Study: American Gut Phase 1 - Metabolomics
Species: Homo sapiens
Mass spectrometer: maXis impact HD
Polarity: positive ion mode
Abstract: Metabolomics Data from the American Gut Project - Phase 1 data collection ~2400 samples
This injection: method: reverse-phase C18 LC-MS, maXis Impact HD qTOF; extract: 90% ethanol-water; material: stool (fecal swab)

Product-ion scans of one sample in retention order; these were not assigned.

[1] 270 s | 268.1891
93.0583:6 177.1276:6 191.1403:5 194.0840:6 227.8924:6 233.1848:8 238.1421:5 241.1707:5 245.0176:7 268.1876:100

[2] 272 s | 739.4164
313.2147:11 314.2167:8 341.2097:11 360.2188:15 376.2412:9 381.2035:100 382.2093:39 383.2031:8 399.2225:8 739.4216:12

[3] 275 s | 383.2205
79.0539:5 147.0774:7 163.0062:6 183.1168:9 185.1332:7 337.1060:5 352.2065:6 381.1840:10 381.3029:10 383.2191:100

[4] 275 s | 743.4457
298.2265:3 315.2284:2 327.2261:3 381.2046:11 382.2045:6 383.2189:100 384.2211:33 385.1535:2 385.2322:3 560.3257:3

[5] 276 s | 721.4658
295.2050:23 297.2209:23 313.2168:31 327.2316:29 341.2115:100 342.2136:29 343.2277:33 345.2420:41 359.2198:23 361.2359:65

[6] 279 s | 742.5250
297.2207:11 343.2265:18 345.2411:14 361.2375:23 362.2405:13 363.2520:32 383.2194:100 384.2227:23 385.2343:29 401.2297:27

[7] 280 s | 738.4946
297.2215:29 315.2318:28 343.2267:58 344.2309:15 361.2372:100 362.2415:25 363.2523:33 378.2641:18 383.2195:51 560.3271:14

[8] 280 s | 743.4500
343.2267:8 361.2369:7 362.2411:7 383.2196:100 384.2229:24 385.2310:7 401.2301:26 560.3280:12 560.8290:10 743.4495:15

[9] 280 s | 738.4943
297.2213:28 315.2320:25 343.2270:53 344.2301:13 361.2377:100 362.2405:24 378.2640:17 383.2191:41 560.3270:16 560.8285:13

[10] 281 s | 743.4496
343.2269:7 361.2365:6 362.2404:6 383.2195:100 384.2225:23 385.2328:8 401.2297:27 560.3278:12 560.8289:10 743.4499:15

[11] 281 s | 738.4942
297.2213:26 315.2321:25 343.2269:52 344.2299:13 361.2372:100 362.2407:23 378.2639:16 383.2195:48 401.2303:12 560.3273:16

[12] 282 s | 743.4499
343.2271:6 361.2372:6 383.2192:100 384.2226:23 385.2329:7 401.2296:27 402.2332:7 560.3263:9 560.8294:8 743.4491:15

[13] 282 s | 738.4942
297.2215:29 315.2317:27 343.2267:57 344.2306:12 361.2372:100 362.2407:24 378.2633:19 383.2191:58 401.2300:16 560.3260:14

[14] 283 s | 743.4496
343.2257:5 361.2376:6 362.2413:5 383.2195:100 384.2230:26 385.2329:7 401.2301:30 402.2347:6 560.3263:4 743.4485:16

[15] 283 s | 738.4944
297.2217:25 315.2311:22 343.2260:50 344.2304:10 361.2368:100 362.2399:24 378.2656:16 383.2196:58 401.2311:14 560.8264:6

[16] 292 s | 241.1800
85.1020:9 111.0420:18 123.1150:23 141.1252:25 169.0116:10 179.0568:10 181.1568:21 195.1041:11 196.1108:10 241.1780:100

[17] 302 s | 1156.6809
212.1626:17 214.0837:30 339.1636:18 425.2458:22 443.2514:18 556.3401:37 601.3494:20 669.4237:23 945.5369:28 1156.6837:100

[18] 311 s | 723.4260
371.2535:4 411.2514:100 412.2543:37 413.2575:10 429.2580:2

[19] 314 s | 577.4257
135.1188:7 147.1149:27 157.1066:8 253.2016:7 271.2041:88 272.2060:15 289.2165:100 290.2206:30 293.2246:7 575.3882:7

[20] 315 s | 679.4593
146.0971:2 195.1040:1 200.1519:1 233.0744:1 233.1510:1 343.1477:1 411.2058:1 415.3249:1 676.5227:2 679.4628:100

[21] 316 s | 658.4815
116.9978:6 117.0902:100 118.0940:7 175.1319:62 233.1744:31 291.2188:14 345.2405:7 349.2578:9 407.3088:6 465.3347:6

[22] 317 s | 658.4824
117.0902:100 118.0938:12 175.1323:92 176.1330:11 233.1736:46 234.1781:11 291.2153:20 349.2602:9 407.2984:11 655.3434:8

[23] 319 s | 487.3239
187.1482:15 215.1792:8 307.1806:7 401.1674:11 419.1774:8 426.1422:10 442.2023:10 444.1404:11 445.2754:9 487.3234:100

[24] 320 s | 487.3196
105.0688:61 175.1490:88 199.1411:65 215.1868:88 247.1680:74 339.2148:62 341.2560:58 351.2197:68 401.1757:96 485.2555:100

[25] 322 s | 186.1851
85.0992:4 127.9733:4 163.1121:6 186.1829:100

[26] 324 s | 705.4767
195.1380:4 337.2485:4 339.2678:7 355.2649:13 356.2696:4 357.2786:100 358.2814:25 359.2848:4 373.2733:13 375.2866:6

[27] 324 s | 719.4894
147.1171:6 221.1538:8 247.1691:7 337.2539:14 355.2635:49 356.2661:12 357.2784:100 358.2831:24 373.2722:36 374.2793:11

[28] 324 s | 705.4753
161.1324:6 247.1706:5 337.2516:14 339.2682:11 355.2636:51 356.2635:12 357.2794:100 358.2831:25 373.2721:36 374.2781:9

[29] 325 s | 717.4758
213.1629:16 247.1675:9 337.2482:30 355.2623:100 356.2646:30 357.2802:66 358.2811:16 373.2716:94 374.2748:34 375.2878:10

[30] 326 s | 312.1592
112.0764:43 131.0490:17 141.0692:40 169.0646:76 170.0677:17 197.0598:18 199.0749:22 227.0696:100 228.0743:14 312.1569:83

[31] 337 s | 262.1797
143.0037:6 147.1089:7 172.0758:6 187.1103:6 203.1393:7 229.1447:45 230.1570:18 244.1724:82 245.1716:37 262.1784:100

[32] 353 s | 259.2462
212.2367:12 213.2381:2 230.1985:2 230.2478:100 231.2517:22 232.2552:3 240.2323:43 241.2356:12 259.2450:39

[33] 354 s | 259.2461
85.1006:3 90.0561:2 212.2372:13 213.2392:2 230.2478:100 231.2515:14 240.2312:43 241.2357:11 259.2457:43

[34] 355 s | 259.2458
85.1018:2 212.2361:10 213.2415:4 230.2477:100 231.2536:14 240.2322:43 241.2341:6 259.2451:33

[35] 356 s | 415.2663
99.0814:2 135.1181:3 145.0988:3 147.1174:2 173.0954:2 177.1620:3 178.1680:2 397.3112:5 413.2989:2 415.2669:100

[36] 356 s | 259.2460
212.2373:8 213.2389:3 230.2482:100 231.2505:15 232.2571:3 240.2322:43 241.2341:6 259.2461:31

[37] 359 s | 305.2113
217.1577:25 219.1762:28 232.1836:24 233.1821:23 235.1670:23 241.2330:39 263.1990:100 264.2026:25 303.2975:12 305.2091:92

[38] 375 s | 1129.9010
195.1389:6 323.2731:5 341.2836:14 355.2630:6 359.2946:100 360.2975:27 373.2724:6 735.5939:5 753.6037:29 754.6077:15

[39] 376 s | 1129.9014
195.1380:5 323.2731:7 341.2839:12 355.2642:8 359.2948:100 360.2978:26 373.2748:10 735.5918:6 753.6031:28 754.6064:14

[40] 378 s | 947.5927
89.0610:2 133.0857:3 291.2314:2 292.2382:2 419.2253:1 861.4798:4 943.6417:4 944.6422:3 945.6240:1 947.5925:100

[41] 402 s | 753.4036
99.0784:5 157.1214:9 513.3199:6 573.3408:10 633.3562:8 693.3787:19 694.3903:8 751.4277:23 751.5209:23 753.4048:100

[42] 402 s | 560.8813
89.0597:100 133.0875:100 166.0889:32 177.1120:57 221.1365:63 259.2420:53 549.8872:36 552.3726:72 552.8768:33 560.8773:83

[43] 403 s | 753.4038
157.1230:12 513.3149:12 573.3416:14 633.3629:11 691.4034:10 693.3870:26 694.3883:14 751.4240:26 751.5226:64 753.4049:100

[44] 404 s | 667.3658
427.2879:7 487.3063:7 547.3232:14 605.3596:7 606.3640:5 607.3470:25 608.3569:10 664.4673:12 665.3895:25 667.3682:100

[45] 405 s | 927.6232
133.0842:2 625.3705:2 685.3960:2 865.4564:3 923.5008:2 923.6749:5 924.5090:2 924.6683:3 925.4780:16 927.6227:100

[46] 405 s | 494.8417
89.0606:87 133.0853:100 144.0772:32 177.1108:34 232.1289:35 375.2480:33 395.2292:47 435.2683:38 486.3297:65 493.3143:37

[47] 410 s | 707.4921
704.5427:2 707.4919:100

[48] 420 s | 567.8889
89.0598:78 133.0872:55 146.0937:19 177.1116:75 210.1137:26 232.1367:22 461.2666:23 559.3841:54 559.8723:36 567.8890:100

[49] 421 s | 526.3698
85.1022:25 89.0596:63 133.0848:84 177.1129:100 199.1246:22 232.1283:19 515.3502:34 523.3187:21 523.8678:30 524.3273:32

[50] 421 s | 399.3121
81.0729:6 135.0785:13 137.1321:8 147.1225:6 167.1154:6 178.0678:6 223.1638:7 246.2234:6 279.2323:6 399.3085:100

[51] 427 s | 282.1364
206.0840:19 214.1004:16 215.1056:15 229.1184:15 241.1223:19 243.1256:20 250.1311:14 252.1257:100 259.8949:17 264.1241:20

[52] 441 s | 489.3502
80.0572:26 89.0602:48 124.0811:18 133.0850:100 177.1122:67 221.1391:32 373.2185:23 478.3359:29 487.3239:17 487.3578:24

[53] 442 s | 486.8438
89.0599:88 133.0846:100 166.0900:29 177.1104:70 221.1382:28 373.2127:26 478.3269:48 478.8336:51 485.3417:36 486.8434:24

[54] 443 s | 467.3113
89.0602:33 90.0637:6 102.0683:10 124.0791:8 133.0845:24 141.1648:6 177.1108:24 221.1409:6 351.2111:8 467.3108:100

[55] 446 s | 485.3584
109.1042:5 117.0938:5 136.1250:6 145.1180:4 165.1345:5 166.0934:11 200.0177:4 253.2236:5 468.2801:5 485.3562:100

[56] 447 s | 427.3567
83.0858:8 165.0903:100 166.0929:12 191.1098:10 203.1093:6 205.1234:13 219.1331:5 289.2141:5 345.2810:7 427.3538:90

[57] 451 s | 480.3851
87.0453:53 103.0368:51 103.0729:32 163.0948:17 207.1251:15 235.1156:26 253.1254:69 427.3470:17 463.3671:100 464.3659:30

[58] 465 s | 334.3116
81.0682:6 126.0926:6 140.1096:6 141.0696:7 151.1000:6 177.1256:5 212.0413:7 240.2716:8 332.2926:10 334.3141:100

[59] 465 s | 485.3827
124.0789:6 133.0914:8 142.0773:6 177.1137:8 251.2035:7 265.2751:8 387.0226:7 474.3488:8 483.3577:8 485.3800:100

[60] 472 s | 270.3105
89.0615:7 99.0433:10 109.1028:8 199.0872:8 217.2758:5 226.0789:12 252.1453:6 254.0351:5 270.3135:100

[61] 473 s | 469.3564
85.0996:17 126.0201:22 135.1139:17 153.0074:16 195.1231:19 206.1366:19 466.3210:47 466.5306:100 467.3172:30 467.5387:35

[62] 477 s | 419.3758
85.1010:31 89.0585:68 133.0871:75 151.1053:21 195.1267:100 196.1213:26 285.2763:21 375.3129:28 402.3506:25 417.3423:23

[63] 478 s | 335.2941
81.0706:17 95.0842:16 97.1026:10 109.0994:14 123.1159:18 139.1462:14 195.1358:9 317.2764:9 333.3297:14 335.2963:100

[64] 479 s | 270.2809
85.0986:7 97.1011:8 270.2776:100

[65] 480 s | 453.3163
85.1012:6 116.9827:8 177.0032:5 198.0931:5 223.1460:5 245.1290:5 311.2964:5 399.8366:5 437.3414:6 453.3220:100

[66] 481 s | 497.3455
98.9864:2 109.1025:2 193.1245:1 212.2436:1 216.1211:2 494.5682:12 495.3235:3 495.4006:2 495.5682:4 497.3434:100

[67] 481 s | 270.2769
83.0838:7 151.1475:6 162.0153:6 170.1921:5 270.2764:100

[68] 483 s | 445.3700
89.0586:12 119.0874:12 164.0823:16 165.0904:100 177.0881:16 203.1045:13 205.1226:16 427.3535:63 428.3625:66 429.3701:26

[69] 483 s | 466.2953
81.0684:100 98.1064:69 177.1282:96 208.0620:69 256.2508:69 286.1333:69 412.2851:85 421.2791:83 427.3266:88 464.5316:94

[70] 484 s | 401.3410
121.1025:12 132.1027:14 145.1003:13 173.1364:13 175.1122:10 323.2696:21 324.2795:15 341.2804:16 383.3329:32 401.3409:100

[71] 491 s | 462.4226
93.0720:5 150.1346:5 181.9510:5 205.1942:5 208.8577:5 223.0672:6 299.0534:5 311.2943:100 312.2963:25 326.2439:5

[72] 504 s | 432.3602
98.9842:6 151.0732:30 152.0797:10 164.0840:34 189.0953:10 191.1068:100 192.1092:16 203.1045:7 414.3513:8 432.3589:75

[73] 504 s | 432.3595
135.0816:7 151.0755:15 152.0835:12 164.0823:30 165.0876:5 189.0905:16 191.1072:100 192.1102:14 414.3484:6 432.3598:77

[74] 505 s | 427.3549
95.0838:21 149.1301:17 151.0791:13 165.0502:14 165.0907:100 166.0928:14 167.0670:17 191.1082:36 289.2274:15 427.3520:75

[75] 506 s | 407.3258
98.9840:100 116.9928:8 127.1535:7 149.1038:12 171.1381:9 175.1446:7 224.1147:9 355.3363:7 405.3224:22 407.3300:20

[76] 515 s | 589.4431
87.0451:21 115.0737:14 115.1110:71 117.0904:100 118.0942:17 173.1549:66 175.1337:57 233.1746:43 291.2082:23 352.2502:26

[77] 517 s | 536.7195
87.0448:20 117.0906:59 175.1333:88 215.1447:35 233.1759:27 273.1904:24 282.2807:100 339.3197:56 340.3236:32 371.1089:27

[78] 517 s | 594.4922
117.0914:11 173.1525:8 175.1357:7 233.1747:7 310.3177:8 311.3193:8 339.3272:100 340.3250:20 577.4707:21 594.4968:16

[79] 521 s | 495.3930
80.9765:3 98.9842:100 116.9961:3 267.1734:19 268.1786:3 435.3631:12 436.3605:3 457.3480:6

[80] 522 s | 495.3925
80.9740:5 98.9842:100 99.0335:2 116.9960:5 267.1701:17 268.1779:4 435.3607:24 436.3630:8 457.3391:3 493.5518:2

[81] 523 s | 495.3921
80.9736:3 98.9840:100 116.9967:2 267.1723:12 435.3598:18 436.3635:4

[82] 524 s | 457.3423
98.9878:4 141.1275:6 147.1179:4 179.1817:4 289.1538:4 367.1828:5 392.3895:4 400.9676:5 418.2734:5 457.3378:100

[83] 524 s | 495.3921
98.9838:100 116.9946:2 267.1718:19 435.3616:19 436.3491:2 457.3395:5

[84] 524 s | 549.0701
108.0837:11 114.0919:9 117.0909:100 137.1058:8 175.1350:47 204.1523:15 233.1729:27 291.2145:12 311.3039:9 545.8893:10

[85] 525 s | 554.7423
117.0920:100 124.0853:42 133.0839:17 175.1316:42 186.1244:27 204.1576:19 215.1429:32 233.1744:55 262.2537:17 389.2436:21

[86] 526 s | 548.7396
99.0778:8 101.0971:8 108.0855:14 114.0892:9 115.0734:11 117.0909:100 146.1109:16 175.1324:81 204.1527:15 233.1740:31

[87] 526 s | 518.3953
80.0527:10 84.0442:100 98.9844:67 135.0463:8 267.1761:9 309.1637:9 435.3551:16 436.3669:19 515.3544:28 516.3646:17

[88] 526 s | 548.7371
87.0449:10 99.0816:17 115.0732:15 117.0912:99 146.1118:15 175.1329:100 176.1360:10 233.1723:35 234.1825:16 291.2142:13

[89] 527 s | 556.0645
81.0313:17 83.0883:13 117.0908:100 124.0881:50 165.0873:13 175.1337:16 186.1234:31 204.1524:17 215.1466:13 233.1772:40

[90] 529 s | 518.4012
84.0434:44 98.9843:100 111.1098:14 203.1330:9 435.3546:15 435.3760:16 515.3224:18 515.3558:25 515.3820:17 516.3837:14

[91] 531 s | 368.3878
88.0758:6 147.1259:6 183.1868:8 200.1961:13 201.2032:6 204.1075:7 227.1228:6 264.1704:6 349.3278:6 368.3928:100

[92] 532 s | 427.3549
119.0940:10 136.0855:14 137.0955:11 165.0916:100 166.0966:20 205.1196:13 229.1682:11 273.2433:11 345.2776:15 427.3566:44

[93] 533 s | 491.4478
80.9724:4 85.1020:5 98.9839:100 267.1744:29 435.3643:18 443.2160:4 445.4381:4 473.4436:4 489.3407:4 489.3962:4

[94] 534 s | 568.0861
117.0901:100 175.1324:63 233.1754:21 282.2784:51 283.2749:26 299.3006:18 309.3285:20 310.3068:57 311.3166:23 565.5621:25

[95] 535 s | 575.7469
81.0310:18 99.0811:15 117.0899:100 175.1338:56 176.1395:18 186.1245:44 215.1478:45 233.1726:15 255.1599:23 559.4670:19

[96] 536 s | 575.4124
99.0811:20 115.0789:16 117.0923:100 175.1324:73 176.1363:16 186.1247:46 204.1524:16 233.1729:34 244.1654:27 291.2160:16

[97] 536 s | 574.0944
81.0299:19 99.0813:19 117.0907:100 146.1121:25 175.1330:72 186.1243:43 215.1436:30 233.1768:18 244.1670:34 291.2144:28

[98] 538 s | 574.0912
81.0321:26 87.0451:16 115.0768:31 117.0907:100 175.1329:78 186.1243:31 204.1559:27 215.1448:26 233.1776:34 244.1662:17

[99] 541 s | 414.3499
119.0866:7 150.0703:8 151.0753:66 152.0814:11 165.0939:3 191.1063:9 192.1100:5 205.1239:3 412.3611:7 414.3507:100

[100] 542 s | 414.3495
95.0887:4 123.0794:3 150.0678:10 151.0748:87 152.0858:7 177.0901:4 191.1067:18 205.1212:7 395.3646:4 414.3492:100

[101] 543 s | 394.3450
119.0719:6 133.0848:5 134.0968:11 165.0746:6 195.1126:6 284.2996:7 285.0245:6 320.2610:6 322.2482:27 394.3496:100

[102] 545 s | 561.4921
124.0873:7 281.2932:11 282.2787:97 283.2841:6 299.3087:11 309.3270:12 310.3103:100 311.3155:9 327.3383:12 559.3850:4

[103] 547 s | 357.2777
121.1042:8 127.0748:10 167.0986:9 175.1438:11 177.1332:13 194.1472:7 215.1809:14 229.1884:8 261.1697:10 357.2755:100

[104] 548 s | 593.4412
81.0324:37 99.0827:18 101.0968:18 117.0900:90 175.1335:100 176.1397:18 186.1239:49 215.1472:20 233.1737:24 310.3144:19

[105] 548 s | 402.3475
121.0708:9 124.0532:6 136.0494:10 137.0587:48 138.0667:35 177.0904:39 321.2972:9 400.3131:9 400.3721:9 402.3484:100

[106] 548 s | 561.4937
124.0865:11 281.2870:5 282.2801:100 299.3091:9 309.3253:13 310.3103:87 311.3136:5 327.3384:13 559.3806:10 561.4885:30

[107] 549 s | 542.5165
87.0461:13 252.2696:18 253.2732:11 270.2735:29 524.5014:63 525.5129:32 526.5141:15 539.4248:12 540.5434:11 542.5150:100

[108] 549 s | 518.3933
84.0451:100 98.9844:51 172.1326:9 206.1316:8 215.1445:11 267.1692:21 435.3556:22 515.3032:9 515.3571:36 516.3557:38

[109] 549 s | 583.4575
87.0427:5 108.0864:5 117.0913:29 157.1217:6 159.1397:5 175.1316:13 204.1534:7 580.5553:7 581.4144:6 583.4554:100

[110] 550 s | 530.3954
137.0934:4 164.0857:22 165.0914:65 166.0924:12 190.1010:4 205.1218:4 265.1120:7 430.3795:100 431.3820:36 432.3866:8

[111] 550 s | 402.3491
121.0657:1 136.0519:9 137.0595:21 138.0664:10 150.0663:4 163.0746:2 177.0913:22 178.0951:3 191.1072:3 402.3492:100

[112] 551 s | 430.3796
98.9838:35 149.0946:16 151.0739:11 163.1133:14 164.0824:17 165.0919:100 167.0689:17 177.0904:11 205.1220:16 430.3779:72

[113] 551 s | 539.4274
87.0431:6 281.2897:6 282.2783:23 283.2763:7 299.3033:10 300.3119:6 355.0686:7 536.5928:4 537.5424:14 539.4298:100

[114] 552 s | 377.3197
89.0597:7 119.0832:8 128.1533:8 157.1054:14 195.1249:7 223.1522:9 251.1779:15 252.1830:11 293.2270:10 377.3174:100

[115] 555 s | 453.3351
98.9818:33 133.0660:9 157.1100:8 187.0386:82 214.0941:9 262.2140:6 267.1802:11 395.3659:7 435.3587:11 453.3322:100

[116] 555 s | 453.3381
98.9839:50 115.0810:7 186.9890:5 187.0369:74 187.0701:5 267.1707:9 273.1279:7 379.2411:5 411.2855:6 453.3340:100

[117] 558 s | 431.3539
85.1013:3 98.9842:100 116.9946:5 151.0758:4 165.0889:9 167.0708:15 207.1020:3 267.1717:3 429.3712:12 431.3518:35

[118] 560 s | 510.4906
89.0617:19 98.9841:30 208.2058:100 209.2110:15 264.2698:14 435.3547:17 474.4767:18 492.4774:90 493.4781:26 508.5869:17
